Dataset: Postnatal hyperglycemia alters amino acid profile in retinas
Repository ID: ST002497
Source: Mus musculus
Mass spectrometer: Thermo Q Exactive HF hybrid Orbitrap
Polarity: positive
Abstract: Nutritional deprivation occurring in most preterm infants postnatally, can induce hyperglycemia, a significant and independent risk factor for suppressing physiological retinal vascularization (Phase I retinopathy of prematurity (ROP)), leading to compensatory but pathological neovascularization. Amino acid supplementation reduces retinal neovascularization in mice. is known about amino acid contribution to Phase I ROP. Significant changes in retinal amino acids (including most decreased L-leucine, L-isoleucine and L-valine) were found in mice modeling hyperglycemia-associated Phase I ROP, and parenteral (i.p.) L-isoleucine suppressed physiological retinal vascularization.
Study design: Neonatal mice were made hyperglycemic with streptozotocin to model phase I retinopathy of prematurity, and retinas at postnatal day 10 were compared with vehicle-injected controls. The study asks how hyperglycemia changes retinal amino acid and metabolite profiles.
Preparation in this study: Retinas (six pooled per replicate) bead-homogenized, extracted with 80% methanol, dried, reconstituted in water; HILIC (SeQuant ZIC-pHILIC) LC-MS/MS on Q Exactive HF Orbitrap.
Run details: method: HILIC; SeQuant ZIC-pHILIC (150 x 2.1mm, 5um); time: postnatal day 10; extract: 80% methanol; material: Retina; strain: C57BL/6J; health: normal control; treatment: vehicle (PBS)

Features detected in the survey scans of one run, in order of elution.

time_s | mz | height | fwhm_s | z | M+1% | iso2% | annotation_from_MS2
640 | 132.049 | 1.7e6 | 5 | - | - | - |
641 | 132.067 | 8.0e6 | 9 | 1 | 8 | - |
641 | 136.062 | 1.9e6 | 15 | - | - | - | C5H6N5+
641 | 170.057 | 5.1e5 | 11 | - | - | - |
643 | 348.070 | 5.7e7 | 15 | 1 | 10 | 1 |
643 | 231.145 | 1.6e6 | 14 | 1 | 10 | - |
643 | 74.061 | 9.0e5 | 15 | - | - | - |
643 | 349.067 | 7.6e5 | 15 | - | - | - |
644 | 120.066 | 2.2e7 | 13 | 1 | 3 | - |
644 | 102.055 | 2.3e6 | 11 | - | - | - |
644 | 125.076 | 2.0e6 | 12 | - | - | - |
644 | 695.134 | 1.1e6 | 16 | 1 | 29 | - | C20H29N10O14P2+
644 | 86.061 | 7.3e5 | 14 | - | - | - |
644 | 276.191 | 4.4e5 | 12 | - | - | - |
646 | 258.110 | 1.2e8 | 15 | 1 | 8 | 1 |
646 | 104.107 | 7.0e5 | 17 | - | - | - |
646 | 280.092 | 5.7e5 | 18 | - | - | - |
647 | 258.034 | 8.3e5 | 17 | - | - | - |
647 | 258.182 | 5.1e5 | 8 | - | - | - |
649 | 146.117 | 8.0e6 | 21 | 1 | 6 | - |
650 | 479.140 | 1.6e6 | 14 | 1 | 12 | - |
650 | 258.185 | 7.3e5 | 17 | - | - | - |
652 | 132.497 | 4.4e5 | 9 | - | - | - |
653 | 132.049 | 2.1e7 | 19 | - | - | - |
653 | 389.179 | 5.9e6 | 13 | 1 | 13 | - |
653 | 133.107 | 1.1e6 | 24 | - | - | - |
654 | 132.104 | 2.3e7 | 24 | 1 | 4 | - |
654 | 115.051 | 4.5e5 | 21 | - | - | - |
656 | 132.158 | 8.1e5 | 27 | - | - | - |
656 | 520.249 | 5.0e5 | 10 | - | - | - |
656 | 263.222 | 4.8e5 | 16 | - | - | - |
658 | 132.022 | 2.2e6 | 20 | - | - | - |
658 | 131.967 | 1.2e6 | 9 | - | - | - |
658 | 131.657 | 8.7e5 | 10 | - | - | - |
659 | 263.146 | 7.3e7 | 15 | 1 | 7 | 1 |
659 | 114.067 | 6.3e6 | 24 | 1 | 5 | - |
659 | 664.117 | 1.6e6 | 18 | 1 | 22 | - |
659 | 525.285 | 1.3e6 | 9 | 1 | 16 | - |
659 | 264.143 | 1.2e6 | 16 | - | - | - |
659 | 154.059 | 8.5e5 | 18 | - | - | - |
659 | 132.498 | 7.7e5 | 15 | - | - | - |
659 | 136.048 | 4.0e5 | 13 | - | - | - |
660 | 132.077 | 2.3e9 | 25 | 1 | 5 | - |
660 | 133.074 | 2.4e7 | 24 | 1 | 3 | - |
660 | 87.079 | 6.8e5 | 18 | - | - | - |
660 | 131.660 | 6.3e5 | 18 | - | - | - |
660 | 285.128 | 4.6e5 | 9 | - | - | - |
662 | 131.967 | 1.1e6 | 22 | - | - | - |
662 | 132.497 | 8.3e5 | 20 | - | - | - |
662 | 132.183 | 6.3e5 | 19 | - | - | - |
662 | 131.971 | 6.1e5 | 21 | - | - | - |
662 | 132.110 | 5.4e5 | 10 | - | - | - |
662 | 132.117 | 4.2e5 | 26 | - | - | - |
662 | 132.040 | 4.0e5 | 24 | - | - | - |
663 | 132.049 | 2.4e7 | 20 | 1 | 4 | - |
663 | 132.105 | 7.6e6 | 11 | - | - | - |
665 | 132.050 | 1.7e7 | 10 | 1 | 6 | - |
665 | 332.561 | 1.2e6 | 24 | - | - | - |
665 | 72.056 | 4.0e5 | 24 | - | - | - |
667 | 132.159 | 2.9e6 | 8 | - | - | - |
667 | 131.994 | 1.2e6 | 26 | - | - | - |
667 | 132.187 | 9.8e5 | 18 | - | - | - |
667 | 132.058 | 5.2e5 | 14 | - | - | - |
668 | 90.056 | 2.6e7 | 27 | 1 | 3 | - |
670 | 215.069 | 8.2e5 | 13 | - | - | - |
671 | 217.129 | 4.1e6 | 13 | 1 | 7 | - |
671 | 129.066 | 1.7e6 | 13 | - | - | - |
671 | 230.095 | 1.3e6 | 14 | 1 | 9 | 6 | Ergothioneine, C9H16N3O2S [M]+
671 | 94.063 | 8.3e5 | 12 | - | - | - |
671 | 126.047 | 6.9e5 | 8 | - | - | - |
671 | 147.043 | 5.8e5 | 4 | - | - | - |
671 | 177.039 | 4.4e5 | 13 | - | - | - |
673 | 132.104 | 7.6e6 | 6 | - | - | - |
673 | 165.088 | 4.0e6 | 14 | - | - | - |
673 | 110.072 | 2.0e6 | 16 | - | - | - |
674 | 156.077 | 2.6e7 | 18 | 1 | 4 | - |
674 | 132.049 | 5.5e6 | 8 | - | - | - |
674 | 261.144 | 7.1e5 | 16 | - | - | - |
676 | 147.108 | 2.4e6 | 6 | - | - | - |
676 | 190.071 | 6.7e5 | 13 | - | - | - |
677 | 229.118 | 1.5e6 | 16 | 1 | 11 | - |
677 | 120.066 | 1.3e6 | 19 | - | - | - |
677 | 148.004 | 8.8e5 | 26 | - | - | - |
679 | 110.027 | 1.1e7 | 16 | 1 | 2 | 3 |
679 | 125.996 | 3.0e6 | 18 | - | - | - |
681 | 126.022 | 2.8e8 | 19 | 1 | 0 | 4 |
681 | 251.036 | 4.4e7 | 15 | 1 | 3 | 8 |
681 | 308.091 | 2.5e7 | 18 | 1 | 9 | 3 |
681 | 143.048 | 1.5e7 | 18 | 1 | 2 | 3 |
681 | 167.048 | 1.3e7 | 16 | 1 | 3 | 4 |
681 | 146.092 | 1.1e7 | 15 | 1 | 4 | - |
681 | 376.051 | 7.0e6 | 15 | 1 | 5 | 12 |
681 | 501.066 | 3.7e6 | 12 | 1 | 9 | 18 |
681 | 626.081 | 2.4e6 | 12 | 1 | 15 | 20 |
681 | 518.092 | 2.3e6 | 13 | 1 | 11 | 22 |
681 | 235.041 | 1.2e6 | 15 | - | - | - |
681 | 189.123 | 8.1e5 | 18 | - | - | - |
681 | 108.012 | 8.1e5 | 16 | - | - | - |
681 | 751.095 | 5.4e5 | 12 | - | - | - |
681 | 643.108 | 5.1e5 | 12 | - | - | - |
681 | 252.035 | 3.9e5 | 10 | - | - | - |
683 | 127.025 | 5.9e6 | 16 | - | - | - |
683 | 393.077 | 1.9e6 | 13 | - | - | - |
683 | 433.105 | 8.3e5 | 16 | 1 | 13 | - |
683 | 160.108 | 7.2e5 | 14 | - | - | - |
683 | 485.071 | 5.3e5 | 13 | - | - | - |
684 | 147.109 | 4.7e6 | 10 | 1 | 6 | - |
684 | 126.048 | 2.9e6 | 10 | - | - | - |
684 | 522.120 | 2.2e6 | 13 | 1 | 11 | 11 |
684 | 125.997 | 2.0e6 | 13 | - | - | - |
684 | 130.077 | 2.0e6 | 11 | - | - | - |
684 | 127.021 | 1.8e6 | 18 | - | - | - |
684 | 130.024 | 1.4e6 | 8 | - | - | - |
684 | 272.091 | 1.0e6 | 16 | 1 | 12 | - |
684 | 127.019 | 7.7e5 | 16 | - | - | - |
684 | 647.135 | 7.2e5 | 13 | 1 | 18 | 22 |
684 | 84.059 | 4.1e5 | 17 | - | - | - |
686 | 130.050 | 1.9e8 | 20 | 1 | 5 | 1 |
686 | 84.045 | 3.0e7 | 25 | 1 | 4 | - |
686 | 101.071 | 3.8e6 | 18 | - | - | - |
686 | 148.073 | 2.8e6 | 19 | 1 | 8 | - |
686 | 125.997 | 8.5e5 | 11 | - | - | - |
686 | 147.174 | 5.6e5 | 18 | - | - | - |
688 | 147.076 | 4.7e8 | 21 | 1 | 6 | 1 | Glutamine, C5H10N2O3 [M+H]+
688 | 171.076 | 1.0e7 | 20 | 1 | 5 | - | C7H11N2O3+
688 | 130.023 | 2.1e6 | 20 | 1 | 5 | - |
688 | 84.031 | 4.0e5 | 22 | - | - | - |
689 | 130.076 | 2.0e6 | 19 | 1 | 4 | - |
689 | 131.047 | 6.6e5 | 19 | - | - | - |
689 | 293.145 | 5.4e5 | 13 | - | - | - |
692 | 523.104 | 4.9e5 | 12 | - | - | - |
695 | 273.075 | 1.7e6 | 12 | - | - | - |
695 | 148.092 | 1.3e6 | 6 | 1 | 8 | - |
695 | 104.090 | 4.5e5 | 8 | - | - | - |
697 | 288.074 | 2.0e6 | 17 | 1 | 9 | 5 |
697 | 148.027 | 1.6e6 | 8 | 1 | 5 | - |
698 | 133.061 | 5.7e6 | 12 | 1 | 3 | - |
698 | 102.055 | 5.3e6 | 14 | 1 | 3 | - |
698 | 90.056 | 2.2e6 | 12 | - | - | - |
698 | 154.074 | 2.0e6 | 12 | - | - | - |
698 | 148.093 | 1.8e6 | 7 | 1 | 6 | - |
698 | 162.112 | 4.6e5 | 8 | - | - | - |
698 | 149.057 | 4.6e5 | 14 | - | - | - |
698 | 132.050 | 4.0e5 | 7 | - | - | - |
698 | 130.024 | 3.8e5 | 9 | - | - | - |
700 | 148.060 | 1.8e8 | 15 | 1 | 6 | 1 |
700 | 176.103 | 7.2e6 | 14 | 1 | 5 | - |
700 | 309.088 | 4.7e5 | 14 | - | - | - |
703 | 176.055 | 8.4e6 | 17 | 1 | 5 | 1 |
703 | 184.118 | 6.2e6 | 18 | 1 | 5 | - |
703 | 158.045 | 1.1e6 | 17 | - | - | - |
704 | 184.027 | 6.6e6 | 9 | 1 | 5 | - |
704 | 184.117 | 3.7e6 | 8 | 1 | 9 | - |
704 | 185.070 | 1.9e6 | 18 | - | - | - |
704 | 86.097 | 1.8e6 | 16 | 1 | 4 | - |
704 | 86.046 | 5.2e5 | 6 | - | - | - |
704 | 166.026 | 4.1e5 | 16 | - | - | - |
706 | 184.073 | 7.2e8 | 20 | 1 | 6 | 1 | C5H15NO4P+
706 | 367.139 | 4.0e7 | 14 | 1 | 8 | 1 |
706 | 104.052 | 2.7e6 | 7 | 1 | 4 | - |
706 | 104.091 | 1.2e6 | 7 | 1 | 10 | - |
706 | 105.068 | 6.4e5 | 19 | - | - | - |
706 | 87.030 | 4.8e5 | 17 | - | - | - |
706 | 68.050 | 3.9e5 | 15 | - | - | - |
708 | 104.071 | 2.3e8 | 19 | 1 | 0 | - |
708 | 86.061 | 3.9e7 | 19 | 1 | 4 | - |
708 | 87.045 | 3.7e7 | 19 | 1 | 4 | - |
708 | 105.074 | 9.8e6 | 19 | 1 | 2 | - |
708 | 69.034 | 2.6e6 | 16 | 1 | 3 | - |
708 | 550.205 | 6.3e5 | 10 | 1 | 17 | - |
708 | 184.162 | 4.2e5 | 15 | - | - | - |
709 | 125.000 | 1.8e6 | 21 | - | - | - |
709 | 389.121 | 7.6e5 | 10 | - | - | - |
709 | 80.050 | 6.3e5 | 18 | - | - | - |
710 | 184.119 | 4.7e6 | 13 | 1 | 5 | - |
710 | 184.029 | 4.6e6 | 7 | 1 | 6 | - |
710 | 128.071 | 1.4e6 | 18 | 1 | 8 | - |
710 | 427.106 | 1.2e6 | 15 | 1 | 11 | - |
710 | 86.046 | 4.7e5 | 14 | - | - | - |
712 | 206.055 | 1.8e6 | 19 | 1 | 8 | - |
712 | 86.075 | 4.3e5 | 8 | - | - | - |
712 | 87.060 | 4.1e5 | 8 | - | - | - |
713 | 410.180 | 4.1e5 | 8 | - | - | - |
714 | 104.090 | 1.1e6 | 7 | 1 | 9 | - |
716 | 184.028 | 3.7e6 | 12 | - | - | - |
716 | 168.044 | 8.7e5 | 16 | - | - | - |
717 | 262.050 | 4.8e6 | 32 | - | - | - |
717 | 162.076 | 3.5e6 | 13 | 1 | 5 | - |
717 | 152.049 | 1.8e6 | 13 | - | - | - |
717 | 116.034 | 4.2e5 | 15 | - | - | - |
719 | 132.077 | 3.6e7 | 6 | 1 | 3 | 1 |
719 | 134.045 | 2.7e7 | 15 | 1 | 3 | 1 |
719 | 227.114 | 8.2e6 | 13 | 1 | 7 | - | Carnosine, C9H14N4O3 [M+H]+
719 | 147.076 | 6.5e6 | 33 | - | - | - |
719 | 258.110 | 1.0e6 | 6 | - | - | - |
719 | 399.129 | 5.2e5 | 13 | 1 | 11 | - |
719 | 74.024 | 4.3e5 | 15 | - | - | - |
719 | 306.058 | 4.0e5 | 7 | - | - | - |
720 | 76.040 | 2.1e7 | 13 | 1 | 2 | - |
720 | 88.040 | 2.1e6 | 17 | 1 | 3 | - |
720 | 173.021 | 1.5e6 | 13 | 1 | 3 | - |
720 | 139.055 | 8.1e5 | 13 | - | - | - |
720 | 98.985 | 7.3e5 | 29 | - | - | - |
720 | 266.123 | 6.6e5 | 15 | 1 | 11 | - |
720 | 429.040 | 5.8e5 | 14 | 1 | 20 | - |
720 | 117.066 | 4.1e5 | 13 | - | - | - |
722 | 110.072 | 1.1e6 | 19 | 1 | 5 | - |
722 | 136.062 | 3.9e5 | 49 | - | - | - |
724 | 118.061 | 5.8e6 | 13 | 1 | 2 | - |
725 | 216.063 | 9.0e6 | 13 | 1 | 4 | 1 |
725 | 156.077 | 8.8e6 | 53 | - | - | - |
725 | 428.036 | 6.8e6 | 14 | - | - | - |
726 | 106.050 | 1.8e7 | 14 | 1 | 3 | - | C3H7NO3 [M+H]+
726 | 212.095 | 8.1e6 | 131 | - | - | - | C7H18NO4S+
728 | 110.057 | 1.6e6 | 14 | - | - | - |
732 | 325.043 | 3.8e6 | 15 | 1 | 8 | 2 |
732 | 342.069 | 6.9e5 | 15 | 1 | 9 | - |
733 | 245.113 | 8.7e5 | 14 | 1 | 9 | - |
733 | 196.039 | 6.0e5 | 16 | - | - | - |
734 | 276.119 | 1.8e7 | 14 | 1 | 10 | 1 | C10H18N3O6+
734 | 212.043 | 4.8e6 | 11 | 1 | 3 | 1 |
734 | 192.032 | 3.7e6 | 17 | 1 | 5 | 3 |
734 | 489.115 | 1.7e6 | 11 | 1 | 13 | 2 | Citicoline, C14H27N4O11P2 [M]+
734 | 245.061 | 7.2e5 | 12 | 1 | 2 | - |
734 | 625.116 | 6.2e5 | 13 | 1 | 18 | 5 |
734 | 204.087 | 5.1e5 | 15 | - | - | - |
734 | 84.045 | 4.0e5 | 20 | - | - | - |
736 | 176.103 | 3.0e7 | 15 | 1 | 7 | - |
736 | 159.076 | 8.9e6 | 13 | 1 | 5 | - |
736 | 205.082 | 3.7e6 | 12 | 1 | 5 | 1 | Glutamylglycine, C7H12N2O5 [M+H]+
736 | 608.089 | 1.2e6 | 15 | 1 | 17 | 4 |
736 | 113.071 | 7.4e5 | 13 | 1 | 4 | - |
746 | 399.144 | 5.0e6 | 19 | 1 | 14 | - | S-adenosyl-L-methionine, C15H23N6O5S [M]+
746 | 176.067 | 4.8e5 | 12 | 1 | 4 | - |
748 | 349.054 | 1.3e6 | 12 | 1 | 9 | 1 | Inosine-5'-monophosphate, C10H13N4O8P [M+H]+
748 | 191.066 | 4.8e5 | 15 | 1 | 5 | - |
749 | 231.097 | 2.0e6 | 14 | 1 | 8 | - | C9H15N2O5+
751 | 165.088 | 1.3e6 | 51 | - | - | - |
751 | 157.080 | 4.9e5 | 26 | - | - | - |
756 | 235.092 | 8.2e5 | 15 | 1 | 7 | - |
757 | 164.008 | 1.3e6 | 19 | 1 | 2 | - |
757 | 277.139 | 3.8e5 | 12 | 1 | 10 | - |
759 | 305.027 | 6.1e5 | 11 | 1 | 4 | - |
761 | 424.064 | 1.2e6 | 10 | 1 | 6 | 2 |
761 | 172.072 | 9.3e5 | 15 | 1 | 4 | - | C6H10N3O3+
763 | 283.045 | 4.8e6 | 13 | 1 | 4 | 1 |
763 | 175.083 | 2.9e6 | 15 | 1 | 3 | - |
763 | 277.096 | 1.1e6 | 13 | 1 | 9 | 4 |
763 | 220.004 | 4.4e5 | 13 | - | - | - |
763 | 353.114 | 3.9e5 | 9 | 1 | 7 | 4 |
764 | 142.026 | 2.7e7 | 16 | 1 | 0 | 1 |
765 | 143.030 | 6.0e5 | 15 | - | - | - |
768 | 262.103 | 3.9e5 | 12 | 1 | 10 | - |
769 | 308.091 | 2.6e6 | 68 | 1 | 10 | 3 |
771 | 324.059 | 3.6e6 | 12 | 1 | 9 | 1 |
771 | 144.982 | 1.7e6 | 107 | 1 | 3 | 46 |
771 | 112.051 | 6.8e5 | 13 | 1 | 3 | - |
782 | 437.134 | 1.6e6 | 15 | 1 | 15 | 3 |
792 | 447.068 | 9.7e5 | 12 | 1 | 9 | 2 |
794 | 508.003 | 6.2e5 | 19 | 1 | 10 | - |
804 | 584.089 | 1.5e6 | 14 | 1 | 13 | 3 | C15H28N3O17P2+
805 | 422.036 | 9.2e5 | 15 | 1 | 8 | 2 | C9H18N3O12P2+
807 | 198.097 | 7.1e5 | 15 | - | - | - |
807 | 405.009 | 6.9e5 | 14 | 1 | 9 | - |
807 | 268.102 | 6.5e5 | 12 | 1 | 8 | - |
809 | 244.079 | 3.8e5 | 17 | 1 | 7 | - |
811 | 203.052 | 1.4e6 | 18 | 1 | 4 | - |
811 | 223.075 | 1.3e6 | 14 | 1 | 6 | 4 |
811 | 171.113 | 5.9e5 | 119 | 1 | 6 | - |
813 | 191.066 | 4.1e5 | 14 | 1 | 5 | - |
816 | 213.098 | 5.1e5 | 92 | - | - | - |
817 | 364.065 | 1.4e7 | 15 | 1 | 11 | 1 |
817 | 152.057 | 1.5e6 | 15 | 1 | 4 | - |
817 | 386.047 | 1.0e6 | 16 | 1 | 9 | 2 |
817 | 727.124 | 6.8e5 | 11 | 1 | 22 | 4 |
821 | 291.130 | 2.7e6 | 12 | 1 | 9 | 1 | C10H19N4O6+
832 | 305.098 | 1.6e7 | 13 | 1 | 12 | 1 |
832 | 327.080 | 4.4e6 | 15 | 1 | 11 | 1 |
832 | 350.155 | 3.2e6 | 15 | 1 | 12 | 1 |
832 | 148.060 | 2.5e6 | 14 | 1 | 4 | - |
832 | 631.171 | 2.1e6 | 10 | 1 | 20 | 4 | C22H32N4NaO16+
832 | 581.194 | 4.5e5 | 10 | 1 | 20 | 5 |
832 | 278.063 | 4.4e5 | 15 | 1 | 5 | - |
832 | 84.045 | 4.0e5 | 14 | 1 | 4 | - |
833 | 277.103 | 1.4e7 | 14 | 1 | 11 | 1 | .gamma.-Glutamyl-L-glutamic Acid, C10H16N2O7 [M+H]+
834 | 261.037 | 5.3e5 | 16 | 1 | 6 | - |
836 | 427.095 | 1.9e6 | 14 | 1 | 11 | 7 |
837 | 431.102 | 4.2e5 | 14 | 1 | 11 | 9 |
846 | 142.948 | 4.5e5 | 24 | - | - | - |
855 | 104.088 | 1.1e6 | 6 | - | - | - |
855 | 104.126 | 8.8e5 | 11 | - | - | - |
856 | 621.320 | 4.0e5 | 31 | - | - | - |
858 | 710.079 | 5.2e5 | 37 | - | - | - |
859 | 238.038 | 3.9e5 | 12 | - | - | - |
862 | 709.935 | 6.8e5 | 36 | - | - | - |
862 | 105.104 | 5.9e5 | 10 | - | - | - |
863 | 242.642 | 2.1e6 | 20 | 2 | 20 | - |
865 | 104.126 | 2.9e6 | 9 | 1 | 6 | - |
866 | 709.792 | 4.5e5 | 28 | - | - | - |
866 | 710.222 | 4.0e5 | 36 | - | - | - |
868 | 104.127 | 2.7e6 | 33 | 1 | 6 | - |
868 | 635.142 | 9.0e5 | 18 | 1 | 23 | 4 |
868 | 104.049 | 4.7e5 | 7 | - | - | - |
868 | 262.140 | 4.1e5 | 14 | 1 | 13 | - |
872 | 104.107 | 2.8e8 | 23 | 1 | 0 | - |
872 | 105.111 | 1.6e7 | 23 | 1 | 2 | - |
872 | 613.160 | 9.9e6 | 14 | 1 | 21 | 7 |
872 | 307.083 | 6.4e6 | 14 | 2 | 19 | - |
872 | 308.081 | 4.5e5 | 16 | 2 | 26 | - |
874 | 104.165 | 3.8e5 | 11 | - | - | - |
876 | 104.089 | 2.3e6 | 7 | 1 | 6 | - |
876 | 263.087 | 4.9e5 | 14 | 1 | 11 | - |
877 | 104.126 | 3.3e6 | 7 | 1 | 5 | - |
881 | 212.095 | 5.9e6 | 63 | - | - | - | C7H18NO4S+
881 | 104.127 | 1.7e6 | 4 | - | - | - |
881 | 104.088 | 1.6e6 | 5 | - | - | - |
881 | 126.103 | 1.2e6 | 30 | - | - | - | C6H12N3+
888 | 444.031 | 1.4e6 | 17 | 1 | 9 | 2 | Guanosine diphosphate, C10H15N5O11P2 [M+H]+
894 | 131.118 | 7.7e5 | 23 | 1 | 4 | - |
895 | 142.939 | 4.6e5 | 20 | - | - | - |
904 | 205.155 | 4.1e5 | 19 | 1 | 7 | - |
908 | 215.016 | 1.7e6 | 22 | 1 | 5 | 1 |
919 | 464.082 | 1.1e6 | 14 | 1 | 13 | 3 | 2-[[9-[(2S,3S,4R,5R)-3,4-dihydroxy-5-(phosphonooxymethyl)oxolan-2-yl]purin-6-yl]amino]butanedioic acid, C14H18N5O11P [M+H]+
919 | 104.071 | 6.8e5 | 260 | - | - | - |
940 | 90.092 | 5.1e5 | 35 | 1 | 4 | - |
962 | 175.144 | 4.7e6 | 19 | 1 | 8 | - |
970 | 203.150 | 6.0e6 | 24 | 1 | 9 | - | C8H19N4O2+
984 | 142.948 | 3.9e5 | 109 | - | - | - |
1000 | 128.954 | 7.8e5 | 83 | - | - | - |
1005 | 298.187 | 5.3e5 | 17 | 1 | 12 | - |
1015 | 366.040 | 5.6e5 | 26 | - | - | - |
1016 | 383.129 | 1.5e6 | 13 | 1 | 13 | 2 |
1019 | 189.160 | 8.3e6 | 19 | 1 | 9 | 1 | Nepsilon,nepsilon,nepsilon-trimethyllysine, C9H20N2O2 [M+H]+
1019 | 665.128 | 6.1e6 | 14 | 1 | 24 | 6 |
1019 | 367.134 | 4.5e6 | 15 | 1 | 13 | 2 |
1019 | 304.066 | 1.3e6 | 14 | 1 | 10 | 2 | C11H14NO9+
1019 | 660.173 | 5.4e5 | 12 | 1 | 25 | 6 |
1021 | 322.076 | 2.6e7 | 15 | 1 | 12 | 2 | C11H16NO10+
1021 | 339.103 | 5.0e5 | 12 | 1 | 10 | - |
1024 | 344.058 | 1.2e7 | 18 | 1 | 12 | 2 | C11H15NNaO10+
1026 | 360.032 | 6.5e5 | 19 | 1 | 11 | 2 |
1030 | 100.113 | 2.1e6 | 47 | 1 | 6 | - | C6H14N+
1055 | 116.071 | 2.9e6 | 29 | 1 | 5 | - |
1056 | 133.097 | 5.1e6 | 28 | 1 | 0 | - |
1056 | 115.087 | 6.4e5 | 28 | 1 | 4 | - |
1078 | 189.135 | 7.2e5 | 22 | 1 | 5 | - |
1087 | 161.128 | 4.3e6 | 22 | 1 | 7 | - | N-Methyllysine, C7H16N2O2 [M+H]+
1096 | 137.071 | 4.5e6 | 28 | - | - | - | 1-Methylnicotinamide, C7H9N2O [M]+
1100 | 246.181 | 1.3e7 | 22 | 1 | 12 | - |
1100 | 123.594 | 9.7e5 | 21 | - | - | - |
1110 | 128.954 | 1.2e6 | 108 | 1 | 1 | - |
1149 | 147.145 | 4.3e5 | 19 | 1 | 7 | - |
1150 | 358.200 | 7.4e5 | 28 | 1 | 12 | 4 |
1150 | 293.218 | 3.8e5 | 16 | - | - | - |
1152 | 147.113 | 4.3e7 | 26 | 1 | 7 | - |
1152 | 130.086 | 1.0e7 | 24 | 1 | 6 | - |
1152 | 84.081 | 3.6e6 | 25 | 1 | 5 | - |
1152 | 169.095 | 3.4e6 | 28 | 1 | 5 | - |
1152 | 155.127 | 3.2e6 | 24 | - | - | - |
1152 | 191.077 | 1.2e6 | 31 | 1 | 4 | - |
1152 | 191.102 | 1.0e6 | 23 | 1 | 5 | - |
1152 | 137.103 | 5.7e5 | 23 | - | - | - |
1152 | 129.102 | 4.0e5 | 26 | 1 | 6 | - |
1205 | 175.076 | 4.4e5 | 13 | - | - | - |
1208 | 197.101 | 9.2e5 | 25 | 1 | 5 | - | Arginine, C6H14N4O2 [M+Na]+
1208 | 176.116 | 6.4e5 | 32 | - | - | - |
1209 | 175.119 | 4.8e7 | 31 | 1 | 7 | - |
1210 | 184.124 | 4.2e5 | 29 | - | - | - |
1213 | 175.076 | 4.3e5 | 7 | 1 | 7 | - |
1214 | 185.127 | 1.0e7 | 31 | - | - | - |
1217 | 130.098 | 4.4e5 | 34 | - | - | - |
1233 | 139.018 | 4.5e5 | 556 | - | - | - |
1241 | 189.134 | 3.4e6 | 25 | 1 | 7 | - | Homoarginine, C7H16N4O2 [M+H]+
1477 | 128.953 | 1.9e7 | 24 | 1 | 1 | 1 |
1477 | 168.946 | 3.4e6 | 23 | 1 | 1 | - |
1477 | 234.918 | 1.8e6 | 32 | 1 | 2 | 1 |
1477 | 106.972 | 1.0e6 | 26 | 1 | 1 | - |
1477 | 274.910 | 7.3e5 | 43 | 1 | 2 | 1 |
1477 | 296.918 | 7.2e5 | 32 | 1 | 3 | 2 |
1477 | 105.043 | 4.9e5 | 35 | - | - | - |
1477 | 318.900 | 4.3e5 | 40 | - | - | - |
1495 | 184.920 | 4.3e5 | 12 | - | - | - |
1498 | 144.927 | 2.0e6 | 16 | 1 | 1 | 7 |
1504 | 78.956 | 1.1e6 | 52 | - | - | - |
1522 | 160.901 | 3.0e6 | 46 | 1 | 1 | - |
1522 | 79.990 | 9.8e5 | 28 | - | - | - |
1523 | 176.875 | 3.6e7 | 24 | 1 | 1 | 23 |
1523 | 94.930 | 2.8e7 | 29 | - | - | - |
1523 | 96.928 | 4.6e6 | 29 | - | - | - |
1523 | 338.832 | 1.9e6 | 23 | 1 | 3 | 28 |
1523 | 180.871 | 5.8e5 | 23 | - | - | - |
1523 | 476.744 | 5.0e5 | 20 | 1 | 5 | 41 |
1523 | 216.868 | 4.0e5 | 41 | - | - | - |
1525 | 276.831 | 2.6e6 | 21 | 1 | 2 | 24 |
1525 | 138.919 | 1.9e6 | 28 | 1 | 1 | 13 |
1525 | 232.841 | 1.9e6 | 23 | 1 | 1 | 25 |
1525 | 314.787 | 1.6e6 | 20 | 1 | 2 | 34 |
1525 | 376.787 | 1.5e6 | 20 | 1 | 3 | 35 |
1525 | 250.051 | 1.0e6 | 51 | - | - | - |
1525 | 438.788 | 9.3e5 | 20 | 1 | 5 | 34 |
1525 | 238.875 | 5.0e5 | 23 | 1 | 2 | 19 |
1525 | 538.744 | 5.0e5 | 19 | 1 | 7 | 42 |
1525 | 638.701 | 4.3e5 | 20 | 1 | 8 | 47 |
1570 | 144.928 | 1.0e6 | 43 | 1 | 1 | 5 |
